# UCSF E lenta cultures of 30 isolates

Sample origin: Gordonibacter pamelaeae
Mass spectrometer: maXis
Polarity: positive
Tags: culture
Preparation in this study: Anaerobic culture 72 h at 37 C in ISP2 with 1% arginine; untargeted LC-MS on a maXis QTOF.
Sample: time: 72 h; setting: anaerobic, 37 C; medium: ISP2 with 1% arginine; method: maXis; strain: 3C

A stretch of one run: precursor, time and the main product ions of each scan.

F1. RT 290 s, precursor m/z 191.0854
m/z | 191.0858 | 189.0722 | 158.0595 | 118.0654 | 165.0716 | 92.0576 | 162.0570 | 181.0481 | 170.0352 | 144.9054 | 150.9440 | 187.0511 | 113.9641 | 168.0597
rel. int. | 100 | 18 | 4 | 4 | 3 | 3 | 3 | 3 | 3 | 2 | 2 | 2 | 2 | 1

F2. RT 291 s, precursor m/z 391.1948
m/z | 391.1982 | 371.0520 | 207.0332 | 372.0560 | 163.1111 | 223.0638 | 353.0373 | 373.0453 | 191.1205 | 86.0615 | 279.0743 | 206.9815 | 273.1314 | 269.0768
rel. int. | 100 | 53 | 38 | 37 | 29 | 26 | 25 | 25 | 23 | 22 | 22 | 21 | 20 | 20

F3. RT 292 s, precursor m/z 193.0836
m/z | 193.0873 | 179.0336 | 187.0175 | 135.0397 | 113.0586 | 123.0363 | 81.0753 | 116.9861 | 152.0705 | 123.9637 | 134.1057 | 150.0646 | 163.1523 | 133.0170
rel. int. | 100 | 97 | 79 | 63 | 57 | 57 | 51 | 51 | 51 | 48 | 46 | 46 | 43 | 42

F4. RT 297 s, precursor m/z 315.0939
m/z | 223.0648 | 225.0438 | 207.0330 | 299.0599 | 191.0011 | 313.2351 | 226.0448 | 224.0658 | 209.0129 | 300.0655 | 281.0547 | 208.0339 | 227.0224 | 227.0430
rel. int. | 100 | 79 | 42 | 33 | 28 | 26 | 19 | 18 | 14 | 13 | 12 | 8 | 7 | 7

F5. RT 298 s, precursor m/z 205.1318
m/z | 84.9606 | 196.0104 | 189.0971 | 134.0529 | 191.0037 | 93.0697 | 172.1019 | 169.0296 | 189.0694 | 115.0559 | 176.0131 | 118.0647 | 108.0316 | 116.0614
rel. int. | 100 | 72 | 68 | 62 | 62 | 59 | 59 | 58 | 55 | 48 | 48 | 45 | 42 | 42

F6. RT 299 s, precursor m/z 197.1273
m/z | 197.1263 | 186.0300 | 195.0326 | 75.0258 | 188.0102 | 187.0291 | 132.9642 | 164.0966 | 193.0146 | 190.9521 | 121.0649 | 133.9703 | 171.1137 | 143.0840
rel. int. | 100 | 70 | 36 | 31 | 29 | 23 | 22 | 21 | 20 | 18 | 17 | 16 | 16 | 15

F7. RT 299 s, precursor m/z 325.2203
m/z | 325.2183 | 323.1525 | 85.0994 | 81.0726 | 100.9680 | 237.1140 | 195.0914 | 267.1268 | 245.1454 | 225.0659 | 165.0496 | 279.0734 | 122.0536 | 165.1640
rel. int. | 100 | 16 | 11 | 10 | 10 | 10 | 10 | 10 | 9 | 9 | 8 | 8 | 8 | 8

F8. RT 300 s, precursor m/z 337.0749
m/z | 337.0781 | 335.1914 | 251.1304 | 335.1530 | 186.0309 | 221.1481 | 294.2616 | 99.0429 | 181.0457 | 207.1362 | 217.1104 | 237.0947 | 211.9728 | 249.1781
rel. int. | 100 | 15 | 12 | 12 | 11 | 11 | 11 | 10 | 10 | 10 | 10 | 10 | 9 | 9

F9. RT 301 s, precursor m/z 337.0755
m/z | 337.0770 | 283.0353 | 267.0014 | 298.0784 | 167.0231 | 192.0038 | 182.0874 | 223.1299 | 107.0861 | 313.0583 | 270.0497 | 249.1637 | 123.0410 | 314.1158
rel. int. | 100 | 14 | 10 | 9 | 8 | 8 | 8 | 8 | 7 | 7 | 7 | 7 | 6 | 6

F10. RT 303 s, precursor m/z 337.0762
m/z | 299.0609 | 123.0811 | 335.1823 | 137.0956 | 190.9993 | 335.2273 | 213.1160 | 123.1142 | 157.0183 | 162.1097 | 184.8844 | 254.1301 | 191.1067 | 245.0108
rel. int. | 100 | 89 | 67 | 53 | 51 | 51 | 38 | 37 | 37 | 36 | 36 | 35 | 34 | 34

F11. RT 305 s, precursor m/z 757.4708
m/z | 757.4698 | 243.1225 | 139.0120 | 84.9593 | 169.0344 | 331.1765 | 386.8914 | 685.3907 | 169.0234 | 358.9928 | 171.0581 | 395.1444 | 183.0979 | 303.1451
rel. int. | 100 | 3 | 3 | 3 | 3 | 2 | 2 | 2 | 2 | 2 | 2 | 2 | 2 | 2

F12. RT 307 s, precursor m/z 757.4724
m/z | 757.4720 | 309.1670 | 137.1028 | 123.0429 | 265.1087 | 280.9382 | 293.1141 | 232.1073 | 397.1704 | 508.6204 | 207.0628 | 81.0698 | 209.0508 | 227.0201
rel. int. | 100 | 10 | 9 | 8 | 8 | 7 | 7 | 6 | 6 | 6 | 6 | 6 | 6 | 6

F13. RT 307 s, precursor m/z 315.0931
m/z | 225.0434 | 223.0642 | 207.0324 | 191.0020 | 299.0606 | 209.0130 | 224.0626 | 226.0478 | 248.9895 | 281.0491 | 301.0627 | 227.0388 | 208.0308 | 265.0206
rel. int. | 100 | 83 | 73 | 57 | 39 | 30 | 27 | 17 | 13 | 13 | 12 | 10 | 8 | 7

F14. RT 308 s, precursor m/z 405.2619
m/z | 405.2637 | 222.9777 | 123.0421 | 383.1691 | 109.0663 | 177.0754 | 277.0115 | 263.0995 | 197.0837 | 337.0960 | 275.1434 | 147.0788 | 206.0887 | 261.0690
rel. int. | 100 | 13 | 9 | 9 | 8 | 8 | 8 | 6 | 6 | 6 | 6 | 6 | 6 | 5

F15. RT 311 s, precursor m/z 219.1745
m/z | 219.1721 | 186.0312 | 153.0209 | 157.0156 | 178.1348 | 211.1446 | 132.0248 | 137.0988 | 97.9911 | 141.0012 | 148.9891 | 163.0741 | 91.0568 | 140.0358
rel. int. | 100 | 57 | 25 | 21 | 19 | 17 | 16 | 16 | 14 | 14 | 14 | 14 | 13 | 13

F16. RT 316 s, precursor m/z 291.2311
m/z | 291.2312 | 246.0993 | 133.9785 | 107.0710 | 235.1318 | 169.0227 | 121.0604 | 125.1314 | 107.9673 | 111.0034 | 229.0529 | 248.0069 | 95.0989 | 97.0273
rel. int. | 100 | 8 | 7 | 7 | 7 | 6 | 6 | 6 | 6 | 5 | 5 | 5 | 5 | 5

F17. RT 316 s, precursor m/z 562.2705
m/z | 283.2637 | 482.3139 | 284.2658 | 562.2727 | 483.3160 | 244.1026 | 101.0578 | 86.1037 | 371.1354 | 285.2717
rel. int. | 100 | 31 | 16 | 8 | 5 | 4 | 3 | 3 | 3 | 3

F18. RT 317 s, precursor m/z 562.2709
m/z | 283.2645 | 482.3132 | 284.2667 | 562.2755 | 483.3210 | 484.3184 | 244.0831 | 402.3506
rel. int. | 100 | 32 | 19 | 12 | 11 | 4 | 4 | 4

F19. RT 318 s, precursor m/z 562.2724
m/z | 283.2628 | 284.2650 | 97.0647 | 482.3117 | 371.0622 | 240.0516 | 442.2713 | 183.0680 | 205.0045 | 147.0672 | 431.1778 | 562.2744 | 363.2329 | 248.1118
rel. int. | 100 | 26 | 17 | 11 | 9 | 9 | 9 | 9 | 8 | 8 | 8 | 8 | 8 | 8

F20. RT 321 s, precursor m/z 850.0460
m/z | 807.9954 | 808.9962 | 675.9908 | 227.9266 | 228.9088 | 850.0377 | 226.9108 | 253.1172 | 138.0608 | 250.9091 | 99.9903 | 284.1346 | 399.2056 | 259.0887
rel. int. | 100 | 44 | 36 | 28 | 26 | 15 | 15 | 14 | 13 | 13 | 13 | 11 | 11 | 11

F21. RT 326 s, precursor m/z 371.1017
m/z | 355.0704 | 285.0103 | 266.9991 | 356.0719 | 286.0096 | 268.9792 | 357.0672 | 91.0572 | 250.9686 | 281.0527 | 299.0602 | 267.9982 | 248.9869 | 287.0070
rel. int. | 100 | 69 | 33 | 26 | 18 | 18 | 17 | 16 | 15 | 15 | 14 | 10 | 8 | 8

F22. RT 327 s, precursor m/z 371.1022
m/z | 355.0708 | 285.0096 | 267.0000 | 356.0745 | 286.0106 | 250.9706 | 268.9796 | 299.0607 | 91.0577 | 287.0066 | 357.0698 | 281.0518 | 265.0190 | 248.9895
rel. int. | 100 | 90 | 42 | 24 | 21 | 21 | 20 | 20 | 18 | 13 | 12 | 11 | 11 | 8

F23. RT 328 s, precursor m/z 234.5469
m/z | 223.0396 | 224.0435 | 188.9706 | 75.0258 | 133.0122 | 232.0363 | 130.9839 | 214.0297 | 225.0427 | 229.0025 | 175.0022 | 171.0272 | 214.9968 | 99.9550
rel. int. | 100 | 28 | 20 | 14 | 13 | 13 | 12 | 10 | 10 | 10 | 8 | 8 | 8 | 7

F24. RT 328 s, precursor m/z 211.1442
m/z | 211.1421 | 84.9574 | 98.0596 | 193.1196 | 86.0964 | 155.0722 | 136.0545 | 168.0759 | 197.0353 | 136.0376 | 123.0391 | 90.9014 | 98.9763 | 169.0807
rel. int. | 100 | 21 | 20 | 15 | 13 | 12 | 12 | 12 | 12 | 12 | 11 | 11 | 11 | 11

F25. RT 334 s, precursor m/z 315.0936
m/z | 225.0432 | 223.0640 | 207.0318 | 191.0012 | 299.0623 | 224.0651 | 281.0548 | 208.0311 | 209.0113 | 300.0687 | 155.1066 | 123.0829 | 227.0346 | 119.9999
rel. int. | 100 | 83 | 78 | 39 | 38 | 21 | 20 | 16 | 15 | 8 | 7 | 7 | 7 | 7

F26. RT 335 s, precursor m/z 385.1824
m/z | 207.0305 | 225.0444 | 191.0016 | 223.0626 | 385.1795 | 209.0114 | 281.0527 | 123.0418 | 299.0618 | 164.9861 | 149.0425 | 227.0202 | 237.1086 | 195.1085
rel. int. | 100 | 89 | 59 | 54 | 38 | 37 | 29 | 24 | 24 | 20 | 19 | 17 | 16 | 16

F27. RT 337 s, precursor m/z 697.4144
m/z | 697.4151 | 694.4865 | 693.4753 | 113.0603 | 486.8313 | 99.0433 | 695.3386 | 448.2667 | 385.1822 | 139.0038 | 271.1147 | 251.1230 | 235.1320 | 695.3997
rel. int. | 100 | 4 | 4 | 3 | 3 | 3 | 3 | 3 | 3 | 3 | 2 | 2 | 2 | 2

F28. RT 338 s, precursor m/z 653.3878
m/z | 653.3857 | 650.4631 | 271.1461 | 223.0949 | 197.0463 | 253.1160 | 357.1004 | 181.1200 | 93.0714 | 315.1766 | 452.1352 | 184.0727 | 248.9797 | 307.1608
rel. int. | 100 | 4 | 4 | 3 | 3 | 3 | 3 | 2 | 2 | 2 | 2 | 2 | 2 | 2

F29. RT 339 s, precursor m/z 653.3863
m/z | 653.3939 | 650.4521 | 123.0416 | 181.0845 | 307.1543 | 651.8234 | 321.2101 | 255.1396 | 178.1175 | 263.1421 | 320.9630 | 329.1508 | 183.0608 | 197.1014
rel. int. | 100 | 10 | 6 | 6 | 5 | 5 | 5 | 5 | 5 | 5 | 5 | 5 | 4 | 4

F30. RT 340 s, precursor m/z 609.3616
m/z | 609.3631 | 355.0703 | 606.4335 | 133.0890 | 403.1896 | 416.0328 | 307.1464 | 439.1813 | 607.2723 | 211.0963 | 85.0313 | 309.1756 | 181.0874 | 373.0817
rel. int. | 100 | 10 | 7 | 4 | 4 | 4 | 3 | 3 | 3 | 3 | 3 | 3 | 3 | 3

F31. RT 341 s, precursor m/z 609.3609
m/z | 609.3610 | 606.4245 | 136.0461 | 137.0574 | 607.3302 | 355.0764 | 123.0416 | 329.1557 | 112.9921 | 283.0762 | 237.1143 | 253.1196 | 563.3721 | 111.9811
rel. int. | 100 | 8 | 7 | 7 | 6 | 6 | 6 | 5 | 5 | 5 | 5 | 5 | 5 | 4

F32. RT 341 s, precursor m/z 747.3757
m/z | 747.3748 | 195.0845 | 568.2879 | 211.0812 | 123.0420 | 153.0357 | 405.1509 | 197.0918 | 139.0211 | 253.1253 | 534.2844 | 162.1046 | 519.2875 | 691.3322
rel. int. | 100 | 8 | 7 | 6 | 6 | 4 | 4 | 4 | 4 | 4 | 4 | 4 | 3 | 3

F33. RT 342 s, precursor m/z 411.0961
m/z | 411.0960 | 237.1121 | 179.0695 | 409.2270 | 195.1039 | 97.0622 | 283.1308 | 123.0849 | 206.0161 | 251.0990 | 253.1483 | 99.0441 | 139.0014 | 193.0797
rel. int. | 100 | 10 | 8 | 7 | 7 | 7 | 5 | 5 | 5 | 5 | 5 | 5 | 5 | 4

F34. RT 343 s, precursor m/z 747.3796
m/z | 747.3708 | 536.2995 | 211.0830 | 299.1048 | 197.0804 | 353.1544 | 568.2974 | 537.3082 | 283.1279 | 504.2661 | 183.1035 | 285.1204 | 371.1809 | 402.6723
rel. int. | 100 | 32 | 24 | 17 | 17 | 16 | 15 | 14 | 14 | 11 | 11 | 11 | 11 | 11

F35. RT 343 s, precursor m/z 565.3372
m/z | 565.3370 | 86.0944 | 123.0423 | 207.1368 | 202.9923 | 179.0675 | 125.0604 | 167.0413 | 200.0359 | 173.1153 | 245.0700 | 309.1327 | 186.0715 | 254.1059
rel. int. | 100 | 10 | 9 | 7 | 7 | 7 | 6 | 6 | 6 | 5 | 5 | 5 | 5 | 5

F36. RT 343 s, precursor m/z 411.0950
m/z | 411.0947 | 409.1878 | 409.2197 | 183.0679 | 124.0483 | 409.2733 | 296.1422 | 83.0601 | 306.1662 | 119.0854 | 195.1009 | 239.0576 | 125.0170 | 298.0029
rel. int. | 100 | 9 | 8 | 6 | 5 | 5 | 5 | 5 | 5 | 5 | 5 | 5 | 5 | 5

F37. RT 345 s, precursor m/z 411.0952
m/z | 411.0953 | 181.0822 | 409.2189 | 123.0806 | 123.0431 | 409.2826 | 235.0980 | 244.1260 | 153.0571 | 180.0748 | 99.0454 | 136.1201 | 110.9955 | 144.0408
rel. int. | 100 | 14 | 10 | 8 | 8 | 7 | 7 | 7 | 7 | 6 | 5 | 5 | 5 | 5

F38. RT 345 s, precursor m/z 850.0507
m/z | 807.9955 | 111.0849 | 245.9409 | 267.1261 | 299.2598 | 809.0055 | 228.9105 | 249.1927 | 324.9237 | 285.1406 | 847.3607 | 137.0588 | 429.1812 | 123.0445
rel. int. | 100 | 24 | 23 | 19 | 19 | 19 | 18 | 15 | 14 | 14 | 13 | 13 | 13 | 12

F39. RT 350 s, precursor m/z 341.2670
m/z | 341.2662 | 123.0433 | 339.1484 | 180.0760 | 209.0777 | 281.0973 | 181.0871 | 339.0757 | 125.0226 | 321.2744 | 162.0496 | 302.2219 | 95.0834 | 165.0912
rel. int. | 100 | 11 | 6 | 6 | 5 | 5 | 4 | 4 | 4 | 3 | 3 | 3 | 3 | 3

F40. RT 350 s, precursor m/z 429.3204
m/z | 429.3206 | 209.0779 | 137.0548 | 123.0396 | 167.0719 | 211.1281 | 129.0067 | 164.0449 | 155.1523 | 295.1425 | 137.0222 | 323.1256 | 237.1183 | 281.1229
rel. int. | 100 | 12 | 10 | 10 | 8 | 7 | 6 | 6 | 6 | 6 | 6 | 6 | 6 | 6

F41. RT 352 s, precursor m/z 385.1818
m/z | 225.0437 | 223.0644 | 207.0298 | 123.0414 | 209.0102 | 137.0582 | 121.0641 | 197.0842 | 209.0767 | 191.0029 | 223.0918 | 285.0071 | 281.0484 | 383.1884
rel. int. | 100 | 80 | 75 | 70 | 34 | 31 | 26 | 26 | 25 | 24 | 24 | 22 | 22 | 21

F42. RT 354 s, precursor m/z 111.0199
m/z | 87.0054 | 97.0091 | 109.0192 | 96.0121 | 79.9990 | 100.0148 | 99.0112 | 82.9970 | 77.9979 | 98.0090 | 88.0033 | 106.0130 | 78.9988 | 99.9458
rel. int. | 100 | 64 | 27 | 22 | 22 | 20 | 19 | 18 | 16 | 16 | 13 | 12 | 12 | 10

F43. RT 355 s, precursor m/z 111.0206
m/z | 87.0043 | 97.0107 | 98.0060 | 78.0001 | 96.0100 | 106.0146 | 88.0043 | 105.0077 | 83.9973 | 100.0146 | 78.9975 | 99.0143 | 107.0111 | 89.0034
rel. int. | 100 | 96 | 75 | 57 | 47 | 47 | 45 | 27 | 25 | 24 | 23 | 23 | 22 | 19

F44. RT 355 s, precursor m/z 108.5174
m/z | 87.0032 | 96.0108 | 98.0153 | 77.9978 | 86.0093 | 101.0001 | 99.9448
rel. int. | 100 | 53 | 33 | 23 | 18 | 15 | 9

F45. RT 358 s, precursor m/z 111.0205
m/z | 87.0045 | 77.9989 | 88.0057 | 96.0093 | 98.0018 | 78.9968 | 81.9366 | 106.0168 | 96.9527 | 100.0155 | 82.9927
rel. int. | 100 | 73 | 68 | 58 | 57 | 55 | 35 | 28 | 20 | 17 | 6

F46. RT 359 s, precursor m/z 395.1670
m/z | 395.1656 | 224.0384 | 197.0780 | 377.1742 | 226.0747 | 376.3123 | 195.0967 | 109.1008 | 227.0561 | 225.0485 | 233.1452 | 292.1517 | 125.0634 | 179.0567
rel. int. | 100 | 10 | 10 | 9 | 9 | 9 | 9 | 8 | 8 | 8 | 8 | 7 | 7 | 7

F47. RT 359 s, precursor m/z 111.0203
m/z | 87.0036 | 88.0031 | 100.0131 | 89.0017 | 106.0152 | 77.9991 | 97.0095 | 109.0176 | 78.9968 | 98.0161 | 98.9936 | 99.9435 | 89.9656 | 84.9455
rel. int. | 100 | 74 | 68 | 59 | 50 | 44 | 30 | 28 | 28 | 24 | 23 | 20 | 13 | 12

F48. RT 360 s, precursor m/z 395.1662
m/z | 395.1656 | 123.0445 | 227.0433 | 393.1778 | 109.0994 | 297.0221 | 371.8594 | 393.2211 | 181.1596 | 351.0269 | 293.8251 | 113.1421 | 177.0867 | 215.0488
rel. int. | 100 | 13 | 12 | 12 | 10 | 10 | 9 | 8 | 8 | 8 | 8 | 7 | 7 | 7

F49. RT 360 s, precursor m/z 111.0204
m/z | 88.0041 | 97.0096 | 87.0034 | 78.9990 | 77.9991 | 89.0014 | 98.0020 | 83.9962 | 82.9969 | 96.0086 | 100.0130 | 99.0122 | 79.9962 | 106.0144
rel. int. | 100 | 72 | 65 | 42 | 33 | 19 | 18 | 17 | 15 | 14 | 10 | 10 | 9 | 8

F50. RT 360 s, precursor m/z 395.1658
m/z | 395.1714 | 237.1103 | 121.0623 | 229.1167 | 209.0771 | 267.1150 | 321.1813 | 111.0045 | 131.0293 | 124.0489 | 166.0824 | 179.0676 | 175.0311 | 323.2064
rel. int. | 100 | 46 | 34 | 28 | 26 | 25 | 24 | 22 | 21 | 20 | 20 | 19 | 19 | 19

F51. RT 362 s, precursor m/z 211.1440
m/z | 211.1463 | 86.0985 | 99.0687 | 151.0552 | 166.1206 | 168.9336 | 125.9234 | 123.0814 | 144.9609 | 183.1547 | 126.1168 | 97.0646 | 209.0842 | 185.0716
rel. int. | 100 | 16 | 14 | 9 | 8 | 8 | 8 | 6 | 6 | 6 | 5 | 5 | 4 | 4

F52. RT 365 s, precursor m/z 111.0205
m/z | 87.0045 | 88.0053 | 96.0081 | 98.0089 | 78.9994 | 97.0111 | 77.9977 | 93.0026 | 83.9962 | 100.0158 | 79.9965 | 99.0135 | 98.9975 | 96.9844
rel. int. | 100 | 54 | 46 | 33 | 31 | 31 | 29 | 18 | 14 | 14 | 12 | 12 | 11 | 10

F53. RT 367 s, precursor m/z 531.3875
m/z | 531.3851 | 123.0395 | 125.0633 | 119.0851 | 173.0785 | 139.0747 | 223.0958 | 443.2275 | 291.2307 | 175.1360 | 488.0552 | 269.1247 | 224.2271 | 295.1664
rel. int. | 100 | 15 | 13 | 11 | 9 | 9 | 9 | 8 | 7 | 7 | 7 | 6 | 6 | 6

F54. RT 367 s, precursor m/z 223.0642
m/z | 223.0665 | 207.0304 | 191.0001 | 209.0146 | 192.0058 | 208.0321 | 155.9747 | 192.9923 | 180.9866 | 167.1503 | 201.1265 | 117.0906 | 142.0545 | 182.9677
rel. int. | 100 | 44 | 38 | 38 | 14 | 13 | 12 | 12 | 11 | 10 | 10 | 8 | 8 | 8

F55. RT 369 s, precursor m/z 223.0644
m/z | 223.0647 | 207.0328 | 191.0011 | 209.0102 | 86.0944 | 118.9780 | 159.9697 | 133.0124 | 176.9840 | 201.9824 | 83.0517 | 123.9481 | 165.1265 | 156.9868
rel. int. | 100 | 88 | 85 | 35 | 13 | 13 | 13 | 12 | 12 | 11 | 11 | 10 | 10 | 10

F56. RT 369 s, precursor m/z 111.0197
m/z | 88.0048 | 97.0087 | 96.0088 | 98.0085 | 82.9959 | 78.9967 | 87.0041 | 109.0191 | 84.9947 | 89.0069 | 79.9989 | 97.0275 | 81.9400 | 77.9986
rel. int. | 100 | 91 | 86 | 67 | 65 | 56 | 53 | 48 | 30 | 28 | 24 | 23 | 22 | 20

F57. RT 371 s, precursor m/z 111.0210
m/z | 78.9978 | 97.0084 | 88.0024 | 98.0079 | 89.0036 | 106.0160 | 77.9985 | 97.0302 | 99.0119 | 91.0082 | 93.0691 | 82.9936 | 98.9627
rel. int. | 100 | 64 | 41 | 36 | 31 | 25 | 22 | 17 | 17 | 14 | 10 | 8 | 7

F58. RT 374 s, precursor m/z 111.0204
m/z | 97.0087 | 96.0092 | 88.0042 | 77.9983 | 99.0126 | 89.0016 | 98.0061 | 87.0057 | 83.9957 | 82.9971 | 97.0260 | 78.9984 | 100.0185 | 105.0187
rel. int. | 100 | 46 | 41 | 35 | 33 | 30 | 25 | 23 | 23 | 19 | 18 | 18 | 13 | 11

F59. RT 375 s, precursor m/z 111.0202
m/z | 77.9980 | 97.0084 | 100.0114 | 109.0185 | 106.0098 | 101.0066 | 89.0001 | 93.9971 | 96.0068 | 79.0000 | 86.9412 | 83.9962 | 88.0033 | 96.9055
rel. int. | 100 | 88 | 62 | 52 | 46 | 44 | 43 | 40 | 38 | 36 | 36 | 25 | 22 | 21

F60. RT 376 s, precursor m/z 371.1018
m/z | 355.0700 | 285.0117 | 267.0004 | 356.0683 | 299.0636 | 268.9820 | 149.0451 | 357.0674 | 91.0575 | 281.0491 | 286.0097 | 267.9988 | 196.9741 | 192.9792
rel. int. | 100 | 65 | 41 | 22 | 19 | 15 | 15 | 13 | 11 | 11 | 10 | 7 | 7 | 6

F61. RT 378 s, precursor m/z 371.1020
m/z | 355.0722 | 285.0098 | 266.9995 | 356.0718 | 268.9789 | 357.0680 | 250.9701 | 299.0625 | 149.0459 | 286.0074 | 283.0318 | 91.0565 | 281.0545 | 248.9907
rel. int. | 100 | 61 | 35 | 31 | 26 | 19 | 15 | 14 | 14 | 13 | 13 | 12 | 12 | 9

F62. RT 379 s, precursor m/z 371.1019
m/z | 355.0705 | 285.0106 | 356.0711 | 266.9981 | 268.9796 | 287.0077 | 281.0492 | 303.0214 | 286.0063 | 299.0625 | 207.0320 | 283.0319 | 357.0710 | 250.9636
rel. int. | 100 | 90 | 25 | 21 | 14 | 13 | 12 | 11 | 11 | 10 | 10 | 9 | 9 | 9

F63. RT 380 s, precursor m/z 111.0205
m/z | 97.0090 | 88.0041 | 78.9996 | 89.0016 | 87.0029 | 98.0067 | 96.0092 | 100.0115 | 79.9971 | 93.0014 | 99.0122 | 107.0116 | 96.0560 | 106.0125
rel. int. | 100 | 74 | 56 | 39 | 31 | 30 | 17 | 11 | 11 | 10 | 9 | 8 | 7 | 6

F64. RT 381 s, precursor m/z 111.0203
m/z | 97.0094 | 88.0033 | 78.9998 | 89.0034 | 106.0152 | 87.0044 | 96.0093 | 77.9984 | 100.0130 | 98.0023 | 99.0140 | 101.0104 | 91.9916 | 109.0185
rel. int. | 100 | 91 | 44 | 40 | 32 | 31 | 27 | 26 | 23 | 18 | 17 | 15 | 8 | 8

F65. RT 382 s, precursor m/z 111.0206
m/z | 88.0045 | 97.0102 | 87.0047 | 96.0078 | 89.0021 | 98.0061 | 106.0165 | 101.0111 | 78.9996 | 99.0137 | 77.9974 | 83.9978 | 79.9981 | 93.0015
rel. int. | 100 | 75 | 39 | 34 | 32 | 25 | 22 | 20 | 17 | 16 | 15 | 12 | 8 | 7

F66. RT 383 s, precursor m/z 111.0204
m/z | 88.0041 | 97.0092 | 87.0045 | 106.0150 | 109.0188 | 107.0117 | 100.0132 | 98.0044 | 96.0120 | 78.9994 | 83.9964 | 88.9994 | 99.9505 | 97.0308
rel. int. | 100 | 74 | 41 | 32 | 22 | 22 | 21 | 21 | 19 | 17 | 12 | 12 | 10 | 8

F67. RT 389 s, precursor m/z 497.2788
m/z | 497.2845 | 441.2220 | 123.0422 | 253.0991 | 251.1229 | 223.0914 | 495.2678 | 123.0818 | 236.1387 | 225.9682 | 261.1059 | 140.9844 | 283.1729 | 325.1771
rel. int. | 100 | 13 | 11 | 8 | 7 | 7 | 7 | 7 | 5 | 5 | 5 | 5 | 5 | 4

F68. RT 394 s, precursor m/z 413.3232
m/z | 413.3257 | 411.0909 | 123.0400 | 111.1174 | 113.0585 | 177.9235 | 165.0854 | 250.1133 | 411.1771 | 98.0993 | 325.1535 | 195.0994 | 208.0693 | 221.1131
rel. int. | 100 | 13 | 10 | 8 | 7 | 7 | 6 | 6 | 6 | 6 | 6 | 6 | 6 | 6

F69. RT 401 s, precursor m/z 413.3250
m/z | 413.3257 | 411.0958 | 223.0916 | 123.0418 | 123.0848 | 411.1334 | 120.0884 | 101.0582 | 97.0943 | 126.0635 | 279.0146 | 125.0737 | 128.0818 | 155.0359
rel. int. | 100 | 25 | 16 | 9 | 8 | 7 | 7 | 6 | 6 | 6 | 6 | 6 | 6 | 6

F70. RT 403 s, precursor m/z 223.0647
m/z | 223.0617 | 191.0001 | 207.0351 | 209.0146 | 182.9677 | 192.0032 | 91.0605 | 160.9558 | 147.0837 | 133.0963 | 111.8408 | 200.9705 | 125.0551 | 165.0909
rel. int. | 100 | 41 | 30 | 28 | 13 | 13 | 11 | 11 | 9 | 9 | 9 | 9 | 8 | 8

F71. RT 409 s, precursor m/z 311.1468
m/z | 311.1444 | 309.1325 | 251.1207 | 169.0549 | 123.0405 | 309.1740 | 135.1174 | 209.0789 | 197.0887 | 121.0629 | 137.0595 | 99.0805 | 181.0902 | 130.0459
rel. int. | 100 | 47 | 37 | 37 | 33 | 32 | 29 | 29 | 28 | 27 | 27 | 26 | 24 | 23

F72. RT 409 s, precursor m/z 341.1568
m/z | 209.0846 | 339.1810 | 113.0653 | 188.1246 | 214.1314 | 97.0638 | 157.0196 | 265.1166 | 100.1133 | 121.0643 | 223.1282 | 183.0579 | 275.1985 | 151.1457
rel. int. | 100 | 94 | 63 | 63 | 62 | 58 | 58 | 55 | 54 | 54 | 51 | 49 | 48 | 46

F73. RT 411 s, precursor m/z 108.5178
m/z | 87.0034 | 97.0114 | 94.0125 | 106.0053 | 88.0029 | 86.0057 | 98.0143
rel. int. | 100 | 32 | 32 | 30 | 27 | 22 | 16

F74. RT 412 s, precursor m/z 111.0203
m/z | 97.0099 | 88.0042 | 106.0137 | 98.0018 | 109.0190 | 78.9993 | 101.0121 | 100.0130 | 87.0037 | 89.0019 | 96.0090 | 107.0198 | 84.9448 | 83.9952
rel. int. | 100 | 62 | 34 | 23 | 19 | 15 | 14 | 14 | 9 | 8 | 7 | 7 | 5 | 4

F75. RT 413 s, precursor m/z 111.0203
m/z | 88.0043 | 97.0091 | 78.9981 | 98.0069 | 106.0159 | 89.0007 | 79.9966 | 87.0022 | 100.0113 | 83.9958
rel. int. | 100 | 79 | 24 | 23 | 19 | 11 | 9 | 6 | 6 | 6

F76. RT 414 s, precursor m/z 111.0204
m/z | 97.0092 | 88.0039 | 106.0138 | 100.0132 | 78.9996 | 98.0051 | 89.0024 | 87.0040 | 96.0092 | 83.9977 | 101.0090 | 79.9960 | 98.9957 | 93.0011
rel. int. | 100 | 93 | 36 | 30 | 25 | 24 | 20 | 19 | 13 | 13 | 12 | 8 | 8 | 6

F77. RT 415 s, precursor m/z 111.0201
m/z | 88.0035 | 97.0096 | 106.0138 | 98.0052 | 89.0009 | 109.0182 | 83.9975 | 100.0120 | 96.0105 | 101.0096 | 78.9992 | 87.0061 | 91.0081 | 99.0009
rel. int. | 100 | 76 | 40 | 39 | 25 | 20 | 19 | 18 | 12 | 11 | 11 | 8 | 5 | 5

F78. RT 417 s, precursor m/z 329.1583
m/z | 329.1628 | 197.0781 | 327.1476 | 195.0963 | 255.1272 | 183.0630 | 172.0647 | 125.1345 | 151.0379 | 242.1474 | 254.1115 | 97.0235 | 136.0496 | 177.0917
rel. int. | 100 | 39 | 35 | 31 | 25 | 23 | 23 | 21 | 19 | 19 | 18 | 17 | 17 | 17

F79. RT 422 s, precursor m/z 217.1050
m/z | 217.1071 | 133.9324 | 124.0900 | 135.9234 | 182.1181 | 82.0724 | 101.0584 | 163.1509 | 163.1160 | 118.9660 | 134.9254 | 115.9972
rel. int. | 100 | 19 | 13 | 12 | 11 | 11 | 10 | 9 | 9 | 5 | 5 | 4

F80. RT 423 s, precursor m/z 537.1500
m/z | 355.0694 | 225.0441 | 223.0646 | 267.0011 | 371.0989 | 285.0083 | 299.0609 | 207.0324 | 356.0752 | 191.0017 | 372.1036 | 250.9698 | 268.9781 | 248.9863
rel. int. | 100 | 57 | 56 | 51 | 48 | 39 | 38 | 38 | 33 | 23 | 19 | 18 | 16 | 16

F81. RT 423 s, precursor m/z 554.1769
m/z | 225.0439 | 223.0649 | 355.0718 | 207.0329 | 371.1026 | 299.0639 | 281.0524 | 266.9987 | 209.0139 | 285.0127 | 372.1043 | 268.9773 | 190.9998 | 208.0321
rel. int. | 100 | 99 | 81 | 80 | 79 | 59 | 44 | 34 | 28 | 28 | 25 | 25 | 23 | 23

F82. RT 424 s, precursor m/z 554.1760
m/z | 225.0435 | 355.0696 | 371.1024 | 207.0321 | 223.0642 | 299.0611 | 266.9997 | 281.0506 | 191.0006 | 285.0114 | 372.1013 | 209.0103 | 356.0707 | 208.0320
rel. int. | 100 | 91 | 82 | 80 | 73 | 55 | 42 | 41 | 38 | 35 | 34 | 28 | 26 | 21

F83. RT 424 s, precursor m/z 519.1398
m/z | 299.0628 | 149.0446 | 281.0511 | 147.0668 | 415.0392 | 167.0558 | 300.0604 | 326.9675 | 225.0427 | 207.0329 | 344.9768 | 282.0500 | 223.0612 | 239.0953
rel. int. | 100 | 40 | 38 | 31 | 26 | 26 | 24 | 20 | 17 | 17 | 16 | 15 | 14 | 14

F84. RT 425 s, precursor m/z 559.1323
m/z | 559.1326 | 357.0694 | 373.1005 | 225.0477 | 301.0613 | 371.0957 | 223.0651 | 281.0508 | 358.0651 | 282.0530 | 149.0434 | 355.0731 | 226.0432 | 302.0610
rel. int. | 100 | 5 | 3 | 3 | 2 | 2 | 2 | 2 | 1 | 1 | 1 | 1 | 1 | 1

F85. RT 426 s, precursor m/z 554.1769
m/z | 355.0722 | 223.0635 | 371.1000 | 207.0333 | 285.0109 | 225.0426 | 267.0006 | 299.0638 | 281.0523 | 248.9865 | 224.0690 | 191.0004 | 356.0694 | 209.0113
rel. int. | 100 | 84 | 71 | 69 | 53 | 49 | 33 | 31 | 27 | 23 | 19 | 19 | 17 | 16

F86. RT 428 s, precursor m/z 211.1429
m/z | 211.1452 | 183.1491 | 146.0280 | 86.0991 | 123.0428 | 124.0896 | 196.9164 | 121.0869 | 137.0580 | 175.1165 | 125.9855 | 166.0919 | 111.0732 | 169.1180
rel. int. | 100 | 23 | 18 | 17 | 17 | 16 | 15 | 11 | 11 | 11 | 11 | 11 | 11 | 10

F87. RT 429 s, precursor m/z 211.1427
m/z | 211.1446 | 86.0981 | 168.0793 | 183.1452 | 127.1094 | 137.0968 | 138.1275 | 167.1602 | 114.9694 | 119.0878 | 110.0580 | 153.0211 | 139.1789
rel. int. | 100 | 11 | 11 | 10 | 10 | 9 | 9 | 9 | 7 | 6 | 6 | 5 | 4

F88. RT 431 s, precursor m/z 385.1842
m/z | 338.3470 | 255.1184 | 123.0411 | 137.0581 | 207.0341 | 383.1642 | 80.9484 | 95.0833 | 253.1040 | 181.0823 | 156.1467 | 297.0973 | 196.0781 | 101.0641
rel. int. | 100 | 72 | 61 | 56 | 45 | 44 | 33 | 31 | 30 | 29 | 27 | 27 | 26 | 25

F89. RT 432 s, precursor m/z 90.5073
m/z | 88.0039 | 79.0041
rel. int. | 100 | 29

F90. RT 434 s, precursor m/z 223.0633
m/z | 223.0635 | 191.0018 | 207.0320 | 182.9684 | 210.0147 | 209.0162 | 208.0308 | 123.0808 | 119.0001 | 153.9583 | 192.1122 | 113.0588 | 206.0863 | 207.0959
rel. int. | 100 | 69 | 67 | 29 | 25 | 22 | 21 | 20 | 16 | 16 | 15 | 15 | 14 | 14

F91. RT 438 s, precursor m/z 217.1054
m/z | 217.1040 | 133.9290 | 115.9577 | 128.0718 | 125.0293 | 182.1334 | 85.0677 | 97.0639
rel. int. | 100 | 22 | 16 | 14 | 11 | 10 | 9 | 5
